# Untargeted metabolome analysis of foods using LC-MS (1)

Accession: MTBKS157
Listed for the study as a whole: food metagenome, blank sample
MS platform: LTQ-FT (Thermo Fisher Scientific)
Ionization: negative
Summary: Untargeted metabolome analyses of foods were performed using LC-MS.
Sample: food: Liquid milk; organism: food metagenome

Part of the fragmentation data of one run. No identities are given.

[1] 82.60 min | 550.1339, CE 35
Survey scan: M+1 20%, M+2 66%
strong (>30%): 454.306 514.126
medium (5-30%): 339.122 476.284 487.290 504.270
weak (<5%): 256.041

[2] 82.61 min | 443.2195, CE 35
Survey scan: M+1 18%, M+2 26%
strong (>30%): 353.391 387.284 397.253 407.228 424.815
medium (5-30%): 131.059 139.819 142.970 162.850 169.218 170.865 179.045 186.845 201.015 209.033 277.027 311.075 335.392 337.160 349.124 354.415 355.413 359.194 363.158 375.138 381.175 388.357 399.753 425.717
weak (<5%): 253.047 321.284 369.272 382.056 385.201 400.691

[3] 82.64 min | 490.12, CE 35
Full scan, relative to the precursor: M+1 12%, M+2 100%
strong (>30%): 454.300

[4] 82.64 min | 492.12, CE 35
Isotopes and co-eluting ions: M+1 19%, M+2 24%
strong (>30%): 454.215 455.264 456.272

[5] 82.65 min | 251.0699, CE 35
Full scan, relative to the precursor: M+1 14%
strong (>30%): 209.230 214.991 233.097
medium (5-30%): 84.919 94.899 136.930 161.170 164.975 177.089 183.142 191.069 192.220 195.007 205.972 208.121 221.207 222.265 223.155 232.089
weak (<5%): 113.088 138.117 139.076 151.147 179.039 196.862 209.991 234.223

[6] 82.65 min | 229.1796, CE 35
strong (>30%): 210.978 213.166
medium (5-30%): 131.055 160.843 166.899 170.973 185.026 192.859 202.946
weak (<5%): 129.103 201.019

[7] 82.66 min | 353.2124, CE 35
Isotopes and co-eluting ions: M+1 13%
strong (>30%): 335.275
medium (5-30%): 309.324 337.293
weak (<5%): 336.118

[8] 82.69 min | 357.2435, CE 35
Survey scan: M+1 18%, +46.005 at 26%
strong (>30%): 339.295
medium (5-30%): 323.266 341.323
weak (<5%): 285.216

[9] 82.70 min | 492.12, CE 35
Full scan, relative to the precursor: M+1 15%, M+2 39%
strong (>30%): 454.316 455.316 456.206
medium (5-30%): 446.422

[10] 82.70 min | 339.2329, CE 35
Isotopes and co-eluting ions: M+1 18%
strong (>30%): 321.290
medium (5-30%): 183.036 197.143 323.389
weak (<5%): 295.214

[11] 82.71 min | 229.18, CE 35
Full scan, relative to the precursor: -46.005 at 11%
strong (>30%): 183.075 211.086
medium (5-30%): 101.022 185.175 198.965 200.024 201.078 208.981 213.234
weak (<5%): 113.052 193.087

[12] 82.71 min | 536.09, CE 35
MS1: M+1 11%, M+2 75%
strong (>30%): 446.317 500.218
medium (5-30%): 235.824 248.783 256.868 271.876 285.933 372.123 444.121 448.222 467.093 475.666 481.154 490.377 497.289 498.282 499.482 517.867 519.133
weak (<5%): 228.821 299.945 399.981 452.057

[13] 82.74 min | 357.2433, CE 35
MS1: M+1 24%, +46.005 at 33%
strong (>30%): 339.293
medium (5-30%): 285.254 323.224 341.210

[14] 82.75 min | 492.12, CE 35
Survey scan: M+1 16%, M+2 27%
strong (>30%): 454.181 456.296
medium (5-30%): 455.271
weak (<5%): 446.153

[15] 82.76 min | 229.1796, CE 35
strong (>30%): 185.191 211.134
medium (5-30%): 82.924 154.886 169.134 183.236 192.916 201.139 211.903

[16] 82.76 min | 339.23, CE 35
strong (>30%): 321.355
medium (5-30%): 183.068 295.294 323.337
weak (<5%): 197.005

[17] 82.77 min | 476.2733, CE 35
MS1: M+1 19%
strong (>30%): 279.304
weak (<5%): 196.011 457.821

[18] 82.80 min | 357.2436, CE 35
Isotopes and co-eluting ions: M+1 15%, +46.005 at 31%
strong (>30%): 339.261
medium (5-30%): 285.214 299.109 313.277 323.391 341.289

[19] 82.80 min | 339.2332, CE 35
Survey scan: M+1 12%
strong (>30%): 321.249
medium (5-30%): 182.972 294.964 323.275

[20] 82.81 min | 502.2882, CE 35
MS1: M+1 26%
strong (>30%): 305.287
medium (5-30%): 466.329

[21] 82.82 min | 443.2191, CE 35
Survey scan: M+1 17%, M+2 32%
strong (>30%): 353.265 355.147 368.968 387.409 398.303 424.920
medium (5-30%): 145.124 229.019 237.105 245.273 277.103 283.170 307.275 311.206 326.090 335.327 348.281 385.281 388.267 397.168 399.391 400.109 401.037 401.881 406.700 408.164 425.778
weak (<5%): 130.977 239.862 313.194

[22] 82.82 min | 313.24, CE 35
strong (>30%): 295.269
medium (5-30%): 183.116 229.187 252.971 296.279 297.317
weak (<5%): 172.073 185.076 199.206 267.200 271.177 285.163

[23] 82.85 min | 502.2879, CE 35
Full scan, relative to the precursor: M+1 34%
strong (>30%): 305.270
medium (5-30%): 448.268 456.232 464.171
weak (<5%): 466.299

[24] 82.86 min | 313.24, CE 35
strong (>30%): 251.309 295.214
medium (5-30%): 185.147 197.142 270.241 279.131 297.289
weak (<5%): 183.221 199.134 229.056 265.248

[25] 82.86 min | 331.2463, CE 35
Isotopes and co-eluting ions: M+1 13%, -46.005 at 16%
strong (>30%): 313.291

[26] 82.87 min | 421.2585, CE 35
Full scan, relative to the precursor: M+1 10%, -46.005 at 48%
strong (>30%): 341.282 357.285 403.412
medium (5-30%): 273.210 325.292 339.372 342.237
weak (<5%): 349.175 377.112 382.859 386.216 389.287

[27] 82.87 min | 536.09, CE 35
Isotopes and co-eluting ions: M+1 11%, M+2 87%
strong (>30%): 500.006
medium (5-30%): 243.883 400.327 435.124 446.179 498.201 518.198
weak (<5%): 313.127

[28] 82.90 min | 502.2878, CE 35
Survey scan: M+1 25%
strong (>30%): 305.260
medium (5-30%): 466.111

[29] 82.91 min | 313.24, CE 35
strong (>30%): 269.298 295.318
medium (5-30%): 185.131 186.044 197.205 199.129 229.017 249.199 251.195 253.245 267.291 270.176 277.319 278.157 297.310

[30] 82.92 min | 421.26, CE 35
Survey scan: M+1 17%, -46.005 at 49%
strong (>30%): 341.293 357.324 403.345
medium (5-30%): 283.302 320.228 325.278 342.328 361.053 365.091 375.222 377.677 385.336 386.166 389.292 406.194
weak (<5%): 337.311

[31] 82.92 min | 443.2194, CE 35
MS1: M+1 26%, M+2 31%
strong (>30%): 295.273 353.196 387.418 405.911 407.484 425.306
medium (5-30%): 124.987 160.887 176.926 215.067 221.220 224.994 258.297 261.233 288.263 313.356 326.971 339.421 341.330 359.238 363.215 367.367 368.722 369.390 375.229 389.288 393.417 396.847 397.467 399.066 400.480 409.391
weak (<5%): 248.057 311.047 381.719

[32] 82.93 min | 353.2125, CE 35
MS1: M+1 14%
strong (>30%): 335.362
medium (5-30%): 259.269 337.239
weak (<5%): 317.229

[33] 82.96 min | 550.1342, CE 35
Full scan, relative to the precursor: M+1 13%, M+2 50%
strong (>30%): 219.899 454.178 514.153
medium (5-30%): 201.851 220.799 250.983 280.021 337.977 339.137 478.430 503.574 511.653 513.358 519.214 532.333

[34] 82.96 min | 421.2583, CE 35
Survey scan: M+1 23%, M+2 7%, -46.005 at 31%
strong (>30%): 341.316 357.437 403.375
medium (5-30%): 198.891 325.385 339.104 343.348 346.211 359.259 374.921 377.141 385.277 406.385
weak (<5%): 251.025 347.346 349.314 378.310

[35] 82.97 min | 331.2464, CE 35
strong (>30%): 313.283

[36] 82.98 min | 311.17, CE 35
strong (>30%): 182.986 267.327 293.254
medium (5-30%): 184.057 197.053 249.283 265.230 283.314
weak (<5%): 239.192

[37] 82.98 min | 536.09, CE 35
strong (>30%): 500.189
medium (5-30%): 194.969 236.987 242.850 244.029 279.825 307.929 342.406 368.777 370.154 377.921 390.970 392.480 446.308 462.189 470.360 482.408 490.060 491.447 498.371 499.375 517.334 518.352 520.918
weak (<5%): 350.023 363.309 386.378

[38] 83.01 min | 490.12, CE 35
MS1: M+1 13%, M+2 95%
strong (>30%): 454.251

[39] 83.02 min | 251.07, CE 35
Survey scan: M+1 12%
strong (>30%): 195.212 207.207 209.185 214.930 233.032
medium (5-30%): 84.928 96.950 152.920 160.830 178.204 193.060 204.986 206.104 208.123 213.135 224.183 231.107 236.076
weak (<5%): 137.038 179.176 215.899

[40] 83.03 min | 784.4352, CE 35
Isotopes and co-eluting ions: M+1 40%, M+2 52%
strong (>30%): 454.239 748.447
